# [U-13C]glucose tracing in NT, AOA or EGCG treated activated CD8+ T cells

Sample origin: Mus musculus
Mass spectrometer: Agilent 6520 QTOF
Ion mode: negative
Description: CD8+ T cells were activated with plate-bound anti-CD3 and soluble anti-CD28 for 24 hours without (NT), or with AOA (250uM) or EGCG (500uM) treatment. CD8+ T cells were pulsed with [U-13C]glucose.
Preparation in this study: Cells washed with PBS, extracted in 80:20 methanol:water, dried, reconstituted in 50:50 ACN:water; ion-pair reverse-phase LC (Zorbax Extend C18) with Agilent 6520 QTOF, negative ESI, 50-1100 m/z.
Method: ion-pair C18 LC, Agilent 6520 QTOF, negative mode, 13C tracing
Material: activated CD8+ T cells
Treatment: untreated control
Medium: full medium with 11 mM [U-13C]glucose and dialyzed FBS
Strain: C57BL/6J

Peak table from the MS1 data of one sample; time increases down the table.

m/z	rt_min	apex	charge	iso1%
441.002	1.68	3.3e3	-	-
371.003	1.68	3.3e3	-	-
236.995	1.68	3.1e3	-	-
389.003	1.68	3.1e3	-	-
271.006	1.68	3.0e3	-	-
335.004	1.68	3.0e3	-	-
292.993	1.68	2.9e3	-	-
419.012	1.68	2.8e3	-	-
333.007	1.68	2.6e3	-	-
283.002	1.68	2.5e3	-	-
399.012	1.68	2.5e3	-	-
285.001	1.68	2.4e3	-	-
453.007	1.68	2.4e3	-	-
251.004	1.68	2.4e3	-	-
451.013	1.68	2.3e3	-	-
415.011	1.68	2.2e3	-	-
449.012	1.68	2.1e3	-	-
365.013	1.68	2.1e3	-	-
427.008	1.68	1.9e3	-	-
469.016	1.68	1.9e3	-	-
471.005	1.68	1.9e3	-	-
210.999	1.68	1.9e3	-	-
239.000	1.68	1.8e3	-	-
491.007	1.68	1.8e3	-	-
188.996	1.68	1.8e3	-	-
103.022	1.68	1.8e3	-	-
445.009	1.68	1.7e3	-	-
485.012	1.68	1.7e3	-	-
503.013	1.68	1.7e3	-	-
497.015	1.68	1.7e3	-	-
495.010	1.68	1.6e3	-	-
216.997	1.68	1.6e3	-	-
168.996	1.68	1.5e3	-	-
100.934	1.68	1.5e3	-	-
533.015	1.68	1.5e3	-	-
569.014	1.68	1.5e3	-	-
493.013	1.68	1.5e3	-	-
547.019	1.68	1.4e3	-	-
477.012	1.68	1.4e3	-	-
545.010	1.68	1.4e3	-	-
509.009	1.68	1.4e3	-	-
515.017	1.68	1.4e3	-	-
513.014	1.68	1.4e3	-	-
507.010	1.68	1.4e3	-	-
521.011	1.68	1.3e3	-	-
579.016	1.68	1.3e3	-	-
178.995	1.68	1.2e3	-	-
171.064	1.68	1.2e3	-	-
541.013	1.68	1.2e3	-	-
529.018	1.68	1.2e3	-	-
273.013	1.68	4.6e3	-	-
473.284	1.68	4.1e3	-	-
387.010	1.68	3.3e3	-	-
212.998	1.68	2.7e3	-	-
253.002	1.68	2.2e3	-	-
174.999	1.68	2.1e3	-	-
201.001	1.68	2.0e3	-	-
235.001	1.68	1.4e3	-	-
595.013	1.68	1.2e3	-	-
523.012	1.68	1.2e3	-	-
535.010	1.68	1.2e3	-	-
223.012	1.69	2.0e3	-	-
270.037	1.70	3.9e3	-	-
267.011	1.70	1.5e3	-	-
471.013	1.70	1.2e3	-	-
87.008	1.70	1.2e3	-	-
133.007	1.70	2.9e3	-	-
216.990	1.70	2.2e3	-	-
203.021	1.70	1.6e3	-	-
158.007	1.70	1.6e3	-	-
159.011	1.71	4.7e3	-	-
157.049	1.71	3.0e3	-	-
142.992	1.71	2.4e3	-	-
377.009	1.71	1.2e3	-	-
357.006	1.72	1.7e3	-	-
285.004	1.72	1.5e3	-	-
162.838	1.72	3.5e3	-	-
119.035	1.72	2.1e3	-	-
295.001	1.72	1.5e3	-	-
213.002	1.72	1.2e3	-	-
160.841	1.72	3.9e3	-	-
269.003	1.72	2.0e3	-	-
337.013	1.72	1.9e3	-	-
267.007	1.72	1.5e3	-	-
206.999	1.72	1.4e3	-	-
283.009	1.72	1.2e3	-	-
361.002	1.73	2.0e3	-	-
343.003	1.73	2.0e3	-	-
287.008	1.73	1.6e3	-	-
403.013	1.73	1.4e3	-	-
247.003	1.73	1.4e3	-	-
431.013	1.73	1.3e3	-	-
395.002	1.74	1.7e3	-	-
331.002	1.74	1.7e3	-	-
289.008	1.74	1.6e3	-	-
293.002	1.74	1.4e3	-	-
179.033	1.74	2.0e3	-	-
164.835	1.74	1.4e3	-	-
445.009	1.74	1.3e3	-	-
415.017	1.74	1.3e3	-	-
507.011	1.74	1.2e3	-	-
69.999	1.75	1.2e3	-	-
429.010	1.75	1.5e3	-	-
287.002	1.76	1.9e3	-	-
267.003	1.76	1.3e3	-	-
415.012	1.76	1.5e3	-	-
260.998	1.76	1.4e3	-	-
411.007	1.76	1.3e3	-	-
153.066	1.77	2.8e3	-	-
427.007	1.77	1.4e3	-	-
168.990	1.77	3.3e3	-	-
199.804	1.77	2.8e3	-	-
325.000	1.77	1.9e3	-	-
337.007	1.77	1.7e3	-	-
327.004	1.78	1.9e3	-	-
246.997	1.78	1.6e3	-	-
242.991	1.78	1.4e3	-	-
191.011	1.78	1.4e3	-	-
92.996	1.78	1.7e3	-	-
347.002	1.78	1.5e3	-	-
310.996	1.78	1.3e3	-	-
159.008	1.79	1.6e3	-	-
186.005	1.79	1.5e3	-	-
145.086	1.79	4.2e3	-	-
121.029	1.79	2.0e3	-	-
228.995	1.79	1.7e3	-	-
129.018	1.80	4.4e3	-	-
236.988	1.80	1.9e3	-	-
106.004	1.80	1.5e3	-	-
74.008	1.81	1.7e3	-	-
283.002	1.81	4.7e3	-	-
501.014	1.81	4.5e3	-	-
537.015	1.81	4.5e3	-	-
473.015	1.81	4.5e3	-	-
425.009	1.81	4.5e3	-	-
421.008	1.81	4.3e3	-	-
471.010	1.81	4.3e3	-	-
407.006	1.81	4.3e3	-	-
437.006	1.81	4.2e3	-	-
487.011	1.81	4.2e3	-	-
250.999	1.81	4.2e3	-	-
503.012	1.81	4.1e3	-	-
457.013	1.81	4.1e3	-	-
389.006	1.81	4.0e3	-	-
371.003	1.81	3.9e3	-	-
453.006	1.81	3.9e3	-	-
519.018	1.81	3.8e3	-	-
236.996	1.81	3.1e3	-	-
633.020	1.81	2.9e3	-	-
175.004	1.81	2.2e3	-	-
701.019	1.81	2.2e3	-	-
173.079	1.81	1.9e3	-	-
587.022	1.82	4.8e3	-	-
168.992	1.82	4.7e3	-	-
607.019	1.82	4.7e3	-	-
525.016	1.82	4.7e3	-	-
515.011	1.82	4.7e3	-	-
517.005	1.82	4.7e3	-	-
529.011	1.82	4.7e3	-	-
497.010	1.82	4.6e3	-	-
605.025	1.82	4.6e3	-	-
403.004	1.82	4.6e3	-	-
485.004	1.82	4.6e3	-	-
663.015	1.82	4.5e3	-	-
519.015	1.82	4.5e3	-	-
557.015	1.82	4.5e3	-	-
507.014	1.82	4.5e3	-	-
659.024	1.82	4.5e3	-	-
439.008	1.82	4.5e3	-	-
593.016	1.82	4.5e3	-	-
217.012	1.82	4.5e3	-	-
677.022	1.82	4.4e3	-	-
457.007	1.82	4.4e3	-	-
521.015	1.82	4.3e3	-	-
505.018	1.82	4.3e3	-	-
489.013	1.82	4.3e3	-	-
569.021	1.82	4.3e3	-	-
637.025	1.82	4.3e3	-	-
553.017	1.82	4.2e3	-	-
567.014	1.82	4.2e3	-	-
551.016	1.82	4.2e3	-	-
535.012	1.82	4.1e3	-	-
695.017	1.82	4.1e3	-	-
673.023	1.82	4.1e3	-	-
92.034	1.82	4.0e3	-	-
655.023	1.82	4.0e3	-	-
621.021	1.82	4.0e3	-	-
681.012	1.82	3.9e3	-	-
343.004	1.82	3.8e3	-	-
653.023	1.82	3.8e3	-	-
619.024	1.82	3.8e3	-	-
603.020	1.82	3.7e3	-	-
617.019	1.82	3.7e3	-	-
210.998	1.82	3.6e3	-	-
625.018	1.82	3.6e3	-	-
647.022	1.82	3.6e3	-	-
651.020	1.82	3.5e3	-	-
691.023	1.82	3.5e3	-	-
669.024	1.82	3.5e3	-	-
171.064	1.82	3.5e3	-	-
633.026	1.82	3.5e3	-	-
212.997	1.82	3.4e3	-	-
583.015	1.82	3.4e3	-	-
671.023	1.82	3.4e3	-	-
709.025	1.82	3.4e3	-	-
601.022	1.82	3.4e3	-	-
687.026	1.82	3.4e3	-	-
643.016	1.82	3.3e3	-	-
649.017	1.82	3.3e3	-	-
689.022	1.82	3.3e3	-	-
667.020	1.82	3.2e3	-	-
615.019	1.82	3.2e3	-	-
675.017	1.82	3.2e3	-	-
208.046	1.82	3.0e3	-	-
685.022	1.82	3.0e3	-	-
683.027	1.82	2.9e3	-	-
697.020	1.82	2.9e3	-	-
665.023	1.82	2.9e3	-	-
693.020	1.82	2.9e3	-	-
721.019	1.82	2.8e3	-	-
707.019	1.82	2.7e3	-	-
661.019	1.82	2.7e3	-	-
725.018	1.82	2.7e3	-	-
745.017	1.82	2.7e3	-	-
737.027	1.82	2.7e3	-	-
711.022	1.82	2.6e3	-	-
759.028	1.82	2.6e3	-	-
159.064	1.82	2.6e3	-	-
713.018	1.82	2.6e3	-	-
699.023	1.82	2.5e3	-	-
719.025	1.82	2.5e3	-	-
715.026	1.82	2.5e3	-	-
769.030	1.82	2.4e3	-	-
755.023	1.82	2.4e3	-	-
773.022	1.82	2.4e3	-	-
739.020	1.82	2.3e3	-	-
733.026	1.82	2.2e3	-	-
753.023	1.82	2.2e3	-	-
763.030	1.82	2.0e3	-	-
729.022	1.82	2.0e3	-	-
735.026	1.82	2.0e3	-	-
749.021	1.82	2.0e3	-	-
582.013	1.82	1.5e3	-	-
815.022	1.82	1.2e3	-	-
73.028	1.82	4.6e3	-	-
383.008	1.82	4.4e3	-	-
599.013	1.82	4.3e3	-	-
71.014	1.82	4.2e3	-	-
459.293	1.82	4.0e3	-	-
589.018	1.82	3.8e3	-	-
441.256	1.82	3.7e3	-	-
635.021	1.82	3.5e3	-	-
657.022	1.82	3.3e3	-	-
723.023	1.82	3.3e3	-	-
705.027	1.82	3.2e3	-	-
703.022	1.82	3.2e3	-	-
639.024	1.82	3.1e3	-	-
473.285	1.82	3.1e3	-	-
727.021	1.82	3.1e3	-	-
675.025	1.82	2.9e3	-	-
679.024	1.82	2.9e3	-	-
685.028	1.82	2.8e3	-	-
469.285	1.82	2.7e3	-	-
483.304	1.82	2.5e3	-	-
731.020	1.82	2.4e3	-	-
379.222	1.82	2.4e3	-	-
741.022	1.82	2.4e3	-	-
477.339	1.82	2.3e3	-	-
717.025	1.82	2.3e3	-	-
769.019	1.82	2.2e3	-	-
751.024	1.82	2.0e3	-	-
761.021	1.82	2.0e3	-	-
765.026	1.82	1.9e3	-	-
767.027	1.82	1.9e3	-	-
757.021	1.82	1.8e3	-	-
787.027	1.82	1.8e3	-	-
783.024	1.82	1.8e3	-	-
819.026	1.82	1.8e3	-	-
777.022	1.82	1.7e3	-	-
771.019	1.82	1.7e3	-	-
801.020	1.82	1.6e3	-	-
809.026	1.82	1.6e3	-	-
799.028	1.82	1.6e3	-	-
779.024	1.82	1.6e3	-	-
775.021	1.82	1.5e3	-	-
833.022	1.82	1.5e3	-	-
789.022	1.82	1.5e3	-	-
813.023	1.82	1.4e3	-	-
823.020	1.82	1.3e3	-	-
793.024	1.82	1.2e3	-	-
837.028	1.82	1.2e3	-	-
363.221	1.83	3.5e3	-	-
134.964	1.83	3.4e3	-	-
467.311	1.83	3.1e3	-	-
120.028	1.83	2.5e3	-	-
132.057	1.83	3.8e3	-	-
175.060	1.83	4.1e3	-	-
103.004	1.84	3.9e3	-	-
85.029	1.84	2.4e3	-	-
966.004	1.84	1.2e3	-	-
153.002	1.84	2.6e3	-	-
59.014	1.84	2.2e3	-	-
285.128	1.85	3.2e3	1	13
147.021	1.87	2.1e3	-	-
296.985	1.88	2.7e3	-	-
216.983	1.89	3.1e3	-	-
242.013	1.89	1.9e3	-	-
285.125	1.89	1.5e3	-	-
249.153	1.89	3.9e3	1	20
447.136	1.89	2.2e3	1	23
71.014	1.90	3.9e3	-	-
269.131	1.90	3.3e3	1	16
202.998	1.90	2.2e3	-	-
421.976	1.90	2.0e3	-	-
838.943	1.90	1.7e3	-	-
446.981	1.90	1.7e3	-	-
788.954	1.90	1.4e3	-	-
371.977	1.90	1.4e3	-	-
265.072	1.90	1.3e3	-	-
730.965	1.90	1.3e3	-	-
396.985	1.90	2.0e3	-	-
202.053	1.90	1.4e3	-	-
424.990	1.90	1.3e3	-	-
343.134	1.90	1.2e3	-	-
301.121	1.91	3.2e3	-	-
307.113	1.91	1.2e3	-	-
307.110	1.91	1.2e3	-	-
291.009	1.92	1.3e3	-	-
373.013	1.92	1.3e3	-	-
239.058	1.92	2.1e3	-	-
323.010	1.92	1.3e3	-	-
103.038	1.94	2.1e3	-	-
399.008	1.94	1.2e3	-	-
114.996	1.94	2.0e3	-	-
177.002	1.94	1.3e3	-	-
301.002	1.95	1.2e3	-	-
194.996	1.96	1.4e3	-	-
244.996	1.96	1.4e3	-	-
259.002	1.96	1.8e3	-	-
277.000	1.96	1.3e3	-	-
319.004	1.96	1.2e3	-	-
469.016	1.96	1.2e3	-	-
455.005	1.96	1.2e3	-	-
171.011	1.97	2.1e3	-	-
393.007	1.97	1.4e3	-	-
321.004	1.97	1.4e3	-	-
473.009	1.97	1.2e3	-	-
357.000	1.98	1.7e3	-	-
281.001	1.98	1.3e3	-	-
209.005	1.98	1.5e3	-	-
423.006	1.98	1.3e3	-	-
325.002	1.98	1.2e3	-	-
119.035	1.98	2.7e3	-	-
259.001	1.98	2.2e3	-	-
337.014	1.98	1.6e3	-	-
176.038	1.98	1.3e3	-	-
327.007	1.98	1.3e3	-	-
457.008	1.98	1.2e3	-	-
349.005	1.98	1.1e3	-	-
254.080	1.99	1.8e3	-	-
451.016	1.99	1.5e3	-	-
379.002	1.99	1.3e3	-	-
337.010	1.99	1.3e3	-	-
419.013	1.99	1.3e3	-	-
289.009	1.99	1.2e3	-	-
191.011	1.99	1.2e3	-	-
377.002	1.99	1.2e3	-	-
269.000	1.99	1.5e3	-	-
283.001	1.99	1.5e3	-	-
339.005	1.99	1.5e3	-	-
264.997	1.99	1.3e3	-	-
330.997	1.99	1.3e3	-	-
381.008	1.99	1.3e3	-	-
287.004	1.99	1.3e3	-	-
285.003	1.99	1.2e3	-	-
319.009	1.99	1.2e3	-	-
251.005	1.99	1.2e3	-	-
219.106	2.00	3.7e3	-	-
291.006	2.00	2.0e3	-	-
319.002	2.00	1.4e3	-	-
244.999	2.00	1.4e3	-	-
385.007	2.00	1.4e3	-	-
321.008	2.00	1.3e3	-	-
469.018	2.00	1.2e3	-	-
345.004	2.00	1.2e3	-	-
317.001	2.00	1.2e3	-	-
307.001	2.00	1.5e3	-	-
276.999	2.00	1.5e3	-	-
281.004	2.00	1.3e3	-	-
389.007	2.00	1.3e3	-	-
467.009	2.00	1.2e3	-	-
411.006	2.00	1.2e3	-	-
373.010	2.00	1.8e3	-	-
391.004	2.00	1.7e3	-	-
369.010	2.00	1.4e3	-	-
207.002	2.00	1.2e3	-	-
305.014	2.01	1.6e3	-	-
359.003	2.01	1.4e3	-	-
295.000	2.01	1.4e3	-	-
487.009	2.01	1.3e3	-	-
